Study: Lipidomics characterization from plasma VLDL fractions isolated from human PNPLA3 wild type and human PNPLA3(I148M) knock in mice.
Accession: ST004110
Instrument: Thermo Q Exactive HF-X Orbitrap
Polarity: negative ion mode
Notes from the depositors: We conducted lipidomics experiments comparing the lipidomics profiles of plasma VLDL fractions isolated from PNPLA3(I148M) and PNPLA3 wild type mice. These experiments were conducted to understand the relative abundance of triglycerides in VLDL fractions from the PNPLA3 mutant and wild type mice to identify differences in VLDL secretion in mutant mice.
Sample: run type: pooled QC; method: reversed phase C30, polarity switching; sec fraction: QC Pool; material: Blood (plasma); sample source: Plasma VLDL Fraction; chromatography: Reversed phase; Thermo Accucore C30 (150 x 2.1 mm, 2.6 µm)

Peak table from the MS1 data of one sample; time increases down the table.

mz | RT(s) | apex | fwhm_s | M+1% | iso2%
796.7849 | 1312 | 3.9e4 | 84 | - | -
573.4558 | 1312 | 2.6e4 | 27 | - | -
584.5348 | 1312 | 2.8e4 | 13 | - | -
302.5986 | 1312 | 2.3e4 | 9 | - | -
871.7625 | 1312 | 2.1e4 | 8 | - | -
616.5064 | 1313 | 2.5e4 | 5 | - | -
620.5294 | 1313 | 2.3e4 | 16 | - | -
684.6059 | 1313 | 2.1e4 | 5 | - | -
552.4304 | 1314 | 2.2e4 | 7 | - | -
501.4157 | 1314 | 2.3e4 | 15 | - | -
663.5519 | 1315 | 2.7e4 | 3 | - | -
507.9005 | 1315 | 2.5e4 | 6 | - | -
521.9158 | 1315 | 2.4e4 | 11 | - | -
269.2124 | 1315 | 2.1e4 | 20 | - | -
590.8317 | 1315 | 2.3e4 | 5 | - | -
771.7172 | 1315 | 2.2e4 | 3 | - | -
340.2034 | 1316 | 4.4e4 | 221 | - | -
935.9385 | 1316 | 2.5e4 | 6 | - | -
793.7660 | 1316 | 2.6e4 | 27 | - | -
500.4220 | 1316 | 2.0e4 | 4 | - | -
907.9068 | 1317 | 2.5e4 | 30 | - | -
271.0134 | 1317 | 2.1e4 | 3 | - | -
507.4785 | 1317 | 2.1e4 | 6 | - | -
653.6093 | 1318 | 2.5e4 | 9 | - | -
483.9609 | 1318 | 2.3e4 | 8 | - | -
795.7281 | 1318 | 2.1e4 | 4 | - | -
724.6740 | 1318 | 2.4e4 | 8 | - | -
657.4750 | 1319 | 2.0e4 | 9 | - | -
640.5780 | 1319 | 4.2e4 | 82 | - | -
780.7364 | 1319 | 2.6e4 | 13 | - | -
214.5291 | 1319 | 2.3e4 | 8 | - | -
557.4607 | 1320 | 3.6e4 | 113 | - | -
448.9964 | 1320 | 2.5e4 | 30 | - | -
570.8250 | 1320 | 2.1e4 | 14 | - | -
696.6412 | 1321 | 2.7e4 | 23 | - | -
674.5794 | 1321 | 2.5e4 | 9 | - | -
553.8799 | 1321 | 2.4e4 | 11 | - | -
803.8233 | 1321 | 3.6e4 | 96 | - | -
489.9292 | 1321 | 2.6e4 | 6 | - | -
419.0510 | 1321 | 2.6e4 | 13 | - | -
